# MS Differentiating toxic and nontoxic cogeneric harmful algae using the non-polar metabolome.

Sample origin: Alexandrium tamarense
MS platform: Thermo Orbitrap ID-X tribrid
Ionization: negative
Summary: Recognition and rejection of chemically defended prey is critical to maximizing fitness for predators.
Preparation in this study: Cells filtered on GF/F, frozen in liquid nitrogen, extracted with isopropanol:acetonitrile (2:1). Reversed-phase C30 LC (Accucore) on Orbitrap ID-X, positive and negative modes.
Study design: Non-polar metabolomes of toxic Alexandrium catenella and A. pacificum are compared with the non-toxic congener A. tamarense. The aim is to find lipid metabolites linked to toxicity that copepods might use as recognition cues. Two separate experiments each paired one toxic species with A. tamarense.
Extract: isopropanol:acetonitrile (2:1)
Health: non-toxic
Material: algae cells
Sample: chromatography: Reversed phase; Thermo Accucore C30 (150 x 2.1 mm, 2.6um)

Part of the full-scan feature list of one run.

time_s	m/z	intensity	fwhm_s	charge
178	764.532	2.6e5	3	1
178	623.452	1.9e5	3	1
178	259.002	1.4e5	6	-
178	664.479	1.3e5	4	-
178	192.989	1.3e5	6	-
178	805.467	1.3e5	2	1
178	159.975	1.1e5	5	-
178	323.013	1.1e5	6	-
178	748.498	1.0e5	3	1
178	732.465	8.4e4	5	-
178	850.568	8.1e4	3	-
178	838.530	7.8e4	3	-
179	883.483	4.4e5	3	-
179	853.579	4.4e5	3	1
179	677.381	1.4e5	3	1
179	787.520	1.1e5	5	-
179	667.396	9.0e4	4	-
179	778.457	8.9e4	3	-
179	911.622	8.3e4	6	-
179	775.428	7.7e4	3	-
179	549.018	7.1e4	5	-
179	926.601	3.7e5	4	1
179	696.505	2.8e5	4	1
179	814.548	2.3e5	4	1
179	827.496	2.0e5	4	1
179	1609.992	1.8e5	3	1
179	1607.979	1.1e5	2	1
179	1701.979	9.8e4	4	1
179	226.995	9.0e4	2	-
179	262.995	7.8e4	15	-
180	797.562	1.6e5	3	-
180	668.511	1.3e5	4	-
180	776.532	8.6e4	5	1
180	856.485	3.4e5	3	1
180	828.518	2.5e5	4	1
180	796.559	2.0e5	4	-
180	793.490	1.8e5	3	-
180	705.429	1.6e5	5	1
180	1587.986	1.4e5	2	-
180	865.491	1.3e5	6	1
180	695.510	1.1e5	4	-
180	618.458	1.0e5	4	-
180	793.476	1.0e5	3	-
180	301.217	1.0e5	3	-
180	832.615	9.9e4	3	-
180	231.932	9.8e4	2	-
180	846.461	8.9e4	3	-
180	862.596	8.1e4	7	-
181	835.501	4.2e5	4	1
181	860.590	3.7e5	11	-
181	346.177	1.9e5	4	-
181	689.463	1.6e5	8	-
181	1466.974	8.7e4	15	-
181	773.500	2.6e5	4	1
181	905.471	1.3e5	6	1
181	883.627	1.2e5	5	1
181	1777.009	1.1e5	3	-
181	327.233	9.2e4	11	-
181	1666.962	8.8e4	11	-
181	236.996	7.2e4	13	-
182	1771.113	3.8e5	3	1
182	940.514	2.5e5	5	1
182	1769.102	1.6e5	3	1
182	1005.502	1.5e5	4	1
182	702.443	1.2e5	3	-
182	941.517	9.7e4	3	-
182	826.570	9.7e4	2	-
182	583.038	7.3e4	32	-
182	497.025	7.2e4	12	-
182	1051.255	2.3e5	3	1
182	1869.133	1.5e5	3	1
182	517.267	1.3e5	3	-
182	401.005	9.6e4	6	-
183	966.588	1.6e5	4	1
183	1212.916	1.5e5	14	-
183	1062.926	1.1e5	17	-
183	1909.238	1.1e5	3	1
183	204.989	1.0e5	12	-
183	1044.604	2.4e5	4	1
183	897.570	9.7e4	4	-
183	735.469	8.1e4	3	1
184	846.574	3.9e5	4	1
184	791.495	2.0e5	5	1
184	931.689	1.7e5	4	1
184	958.567	9.3e4	3	1
184	785.485	8.0e4	4	-
184	690.467	8.0e4	6	-
185	505.333	3.2e5	4	1
185	764.436	2.8e5	4	1
185	832.513	1.4e5	2	1
185	461.307	1.4e5	6	-
185	666.495	1.1e5	5	1
185	814.530	9.6e4	5	-
185	881.575	8.2e4	3	-
185	711.423	8.1e4	7	-
185	353.004	7.5e4	12	-
185	859.546	7.5e4	4	-
185	621.390	7.4e4	3	-
185	158.975	4.4e5	3	-
185	883.483	3.4e5	3	1
185	781.478	2.4e5	4	1
185	293.176	1.6e5	6	-
185	700.492	1.0e5	7	1
185	226.995	9.7e4	9	-
185	213.015	9.6e4	6	-
185	465.018	8.9e4	5	-
185	725.439	8.8e4	3	-
185	505.011	8.7e4	14	-
185	736.514	7.8e4	3	-
185	519.027	7.6e4	20	-
185	186.999	7.4e4	13	-
185	250.995	7.3e4	18	-
186	383.189	3.5e5	4	1
186	765.471	3.3e5	3	-
186	1687.092	1.4e5	2	1
186	673.468	1.3e5	4	-
186	792.473	1.3e5	2	-
186	1578.130	1.1e5	3	1
186	1136.634	1.0e5	5	1
186	308.998	1.0e5	13	-
186	1774.133	8.7e4	2	-
186	855.595	8.4e4	4	-
186	447.028	8.4e4	16	-
186	501.036	8.3e4	12	-
186	433.012	8.0e4	13	-
186	772.454	7.1e4	2	-
186	858.501	2.6e5	3	1
186	744.459	1.1e5	3	-
186	669.404	1.1e5	7	1
186	703.456	8.4e4	6	-
186	1613.012	7.4e4	3	-
186	368.999	7.3e4	10	-
187	1543.056	3.7e5	4	1
187	788.486	3.6e5	4	-
187	739.454	2.4e5	4	-
187	897.642	2.4e5	4	1
187	834.484	2.3e5	4	1
187	969.524	2.2e5	4	1
187	760.454	1.9e5	4	1
187	944.572	1.8e5	6	-
187	283.265	1.7e5	4	-
187	866.556	1.6e5	4	1
187	173.435	1.5e5	3	-
187	750.514	1.3e5	3	1
187	973.511	1.3e5	3	-
187	795.506	1.2e5	3	-
187	867.508	1.1e5	5	1
187	941.505	1.1e5	3	1
187	991.502	1.1e5	3	-
187	796.509	1.0e5	3	-
187	848.503	8.7e4	4	-
187	959.495	8.2e4	3	-
187	834.607	7.7e4	4	-
187	471.400	3.2e5	3	1
187	1253.774	2.5e5	3	1
187	1045.591	1.9e5	3	1
187	987.534	1.3e5	4	1
187	1708.171	9.7e4	3	1
187	533.043	7.2e4	12	-
187	218.989	7.1e4	7	-
187	655.421	7.1e4	3	-
188	696.542	1.3e5	5	-
188	1003.529	9.5e4	5	-
188	537.018	8.2e4	17	-
188	295.001	7.5e4	11	-
188	283.001	7.2e4	31	-
188	593.406	3.9e5	4	1
188	1663.093	1.4e5	3	1
188	945.575	1.2e5	5	-
188	740.458	1.0e5	3	-
188	921.499	8.7e4	2	-
188	829.512	8.5e4	5	-
188	933.498	7.3e4	4	-
188	415.021	7.2e4	16	-
189	768.527	4.3e5	4	1
189	934.566	7.9e4	3	-
190	741.471	1.8e5	3	1
190	1055.596	1.7e5	4	1
190	1595.054	1.2e5	2	1
190	881.470	8.3e4	3	-
190	1559.980	4.5e5	3	1
190	950.529	3.9e5	3	1
190	615.463	2.1e5	3	-
190	409.311	2.1e5	3	1
190	769.464	1.6e5	7	1
190	986.521	1.4e5	2	-
190	680.511	1.3e5	4	1
190	1131.667	1.3e5	4	1
190	173.436	1.2e5	8	-
190	823.569	1.1e5	3	-
190	639.382	7.7e4	2	-
191	1527.942	3.0e5	2	1
191	887.532	2.9e5	4	1
191	879.503	2.9e5	4	1
191	619.436	2.1e5	3	1
191	911.585	1.5e5	4	1
191	231.932	1.4e5	3	-
191	595.411	1.2e5	6	-
191	692.421	1.2e5	3	-
191	985.519	1.1e5	3	-
191	665.463	1.1e5	2	-
191	914.579	8.7e4	3	1
191	767.479	8.6e4	3	-
191	899.442	8.5e4	2	-
191	1614.024	7.8e4	2	1
191	839.564	3.7e5	6	1
191	807.483	3.3e5	3	1
191	931.488	1.6e5	3	1
191	1590.024	1.3e5	2	1
191	979.635	9.3e4	3	-
192	669.452	3.4e5	4	1
192	1143.633	2.8e5	4	1
192	666.495	1.3e5	4	1
192	485.433	7.9e4	4	-
192	877.216	3.6e5	4	1
192	1635.065	3.4e5	3	1
193	711.505	1.2e5	7	1
193	1065.271	2.2e5	4	1
193	1915.199	9.1e4	3	1
193	869.612	7.2e4	3	-
194	857.560	1.1e5	6	-
195	788.486	2.9e5	3	-
195	461.307	9.4e4	5	-
195	1857.182	7.5e4	3	-
195	818.496	1.3e5	2	1
195	856.557	9.2e4	6	-
195	878.600	8.2e4	5	-
197	791.487	2.3e5	6	1
197	565.011	7.5e4	7	-
197	718.511	4.3e5	6	1
197	650.500	1.3e5	5	-
198	756.542	2.4e5	5	1
198	790.548	1.0e5	5	1
198	772.491	7.9e4	4	-
198	814.484	3.1e5	4	-
198	976.536	2.0e5	4	-
198	839.496	1.8e5	2	-
198	1422.992	1.7e5	3	1
198	1639.094	1.1e5	4	1
198	809.963	8.2e4	4	-
198	823.245	7.8e4	4	-
199	716.532	4.2e5	4	1
199	1656.118	1.2e5	5	1
199	809.536	1.0e5	5	-
199	473.005	8.1e4	11	-
200	789.483	2.9e5	4	1
200	695.433	2.1e5	4	1
200	779.487	1.5e5	4	1
200	735.499	1.1e5	3	1
200	455.014	1.0e5	19	-
200	760.558	9.9e4	4	-
200	609.427	8.8e4	7	-
200	417.017	7.6e4	13	-
200	756.526	1.3e5	7	-
200	387.026	8.9e4	12	-
200	694.437	8.5e4	4	-
200	549.433	8.2e4	3	-
201	860.590	1.3e5	4	-
201	1539.063	1.0e5	2	-
201	569.022	9.1e4	7	-
201	952.539	9.1e4	4	-
201	930.542	7.8e4	6	1
201	368.999	7.5e4	15	-
201	418.996	7.4e4	9	-
201	646.490	3.8e5	4	1
201	985.519	2.4e5	6	1
201	625.422	1.7e5	6	1
201	405.017	1.2e5	9	-
201	835.483	1.2e5	3	-
201	818.497	1.1e5	4	-
201	487.020	1.0e5	9	-
202	955.564	4.0e5	4	1
202	890.600	2.8e5	4	1
202	667.479	2.6e5	4	1
202	1559.066	1.9e5	3	1
203	515.426	2.5e5	3	-
203	1001.514	1.8e5	4	1
203	823.477	1.4e5	4	1
203	1597.990	1.1e5	3	1
203	901.494	1.0e5	3	1
203	601.029	8.6e4	9	-
203	710.558	7.9e4	4	-
203	738.553	7.7e4	6	-
203	800.486	7.7e4	4	-
203	757.466	7.5e4	3	-
203	755.487	7.4e4	4	-
203	588.430	4.6e5	3	1
203	1576.008	4.2e5	3	1
203	1095.633	4.1e5	4	1
203	981.580	3.8e5	4	1
203	569.421	1.1e5	4	-
203	793.510	9.3e4	3	-
203	965.528	8.1e4	6	-
203	367.019	7.5e4	8	-
203	724.573	7.2e4	4	-
203	230.987	7.1e4	12	-
204	923.475	1.5e5	4	1
204	817.511	1.1e5	3	1
204	887.426	1.1e5	3	-
204	337.029	9.2e4	7	-
204	676.479	9.0e4	3	-
204	358.994	8.3e4	34	-
204	553.390	8.3e4	4	-
204	449.023	8.1e4	10	-
204	794.540	7.9e4	7	-
204	830.509	7.5e4	4	-
205	458.397	3.1e5	4	1
205	993.664	2.8e5	4	1
205	863.564	2.4e5	4	1
205	159.975	2.3e5	5	-
205	293.176	1.6e5	9	-
205	579.416	1.2e5	3	-
205	156.981	1.1e5	4	-
205	467.014	1.0e5	6	-
205	244.986	8.6e4	6	-
205	509.395	4.0e5	4	1
205	793.511	2.7e5	3	1
205	651.484	2.7e5	4	1
205	1006.578	1.3e5	3	1
205	805.559	8.5e4	3	1
205	350.988	7.3e4	5	-
206	861.585	2.5e5	4	1
206	792.563	2.3e5	4	1
206	949.534	1.9e5	4	1
206	654.487	1.8e5	3	-
206	878.600	1.7e5	4	1
206	533.389	1.3e5	3	-
206	355.019	1.2e5	12	-
206	291.008	1.2e5	9	-
206	756.542	1.1e5	3	-
206	192.989	1.1e5	8	-
206	913.569	9.7e4	3	-
206	435.007	9.7e4	9	-
206	226.995	9.0e4	13	-
206	1010.854	8.9e4	3	1
206	971.554	8.6e4	3	-
206	332.998	7.7e4	9	-
206	888.570	1.4e5	4	1
206	680.430	1.2e5	4	-
206	672.488	1.1e5	3	-
206	308.998	1.0e5	11	-
206	276.992	9.3e4	11	-
206	822.537	8.9e4	8	-
206	773.500	8.5e4	4	-
206	1237.694	7.6e4	2	-
206	921.539	7.3e4	5	-
207	868.595	4.4e5	4	1
207	602.446	1.6e5	3	-
207	231.932	1.2e5	11	-
207	1079.287	1.0e5	3	-
207	851.564	1.9e5	5	-
207	1553.992	1.4e5	4	1
207	1015.529	1.0e5	5	1
208	1161.892	3.4e5	3	1
208	1537.051	1.3e5	4	-
208	1614.030	1.1e5	4	1
208	807.538	2.1e5	5	1
208	753.977	1.2e5	5	-
208	895.440	1.1e5	3	-
208	1632.005	1.1e5	5	1
208	777.252	1.1e5	6	-
208	870.546	1.0e5	3	-
208	1001.550	9.8e4	3	1
209	834.474	4.3e5	7	-
209	1553.955	2.8e5	6	1
209	771.546	2.5e5	5	-
209	759.491	2.4e5	5	-
209	173.436	2.4e5	6	-
209	793.475	2.4e5	4	1
209	763.467	1.8e5	4	-
209	1602.058	1.7e5	4	-
209	1580.007	1.5e5	4	1
209	1765.951	1.1e5	3	-
209	760.481	1.1e5	4	-
209	713.485	1.1e5	4	-
209	1566.967	7.3e4	12	-
209	600.466	7.2e4	4	-
210	812.485	1.5e5	4	-
210	889.616	1.4e5	3	-
210	191.498	1.2e5	4	-
210	1600.045	1.1e5	4	-
210	1145.682	4.5e5	4	1
210	865.408	3.0e5	6	1
210	730.475	2.0e5	4	-
210	854.600	1.4e5	4	-
211	225.008	2.7e5	2	-
211	173.435	2.5e5	7	-
211	809.490	2.4e5	6	1
211	835.477	1.7e5	6	-
211	1603.063	1.4e5	4	-
211	772.559	9.5e4	4	-
211	442.410	2.6e5	3	-
211	1366.976	2.6e5	3	1
211	1027.566	2.0e5	3	1
211	999.498	1.7e5	3	1
211	705.471	1.1e5	3	-
211	1540.011	1.0e5	3	-
211	764.470	8.8e4	7	-
212	877.580	1.8e5	3	-
212	763.501	1.2e5	3	-
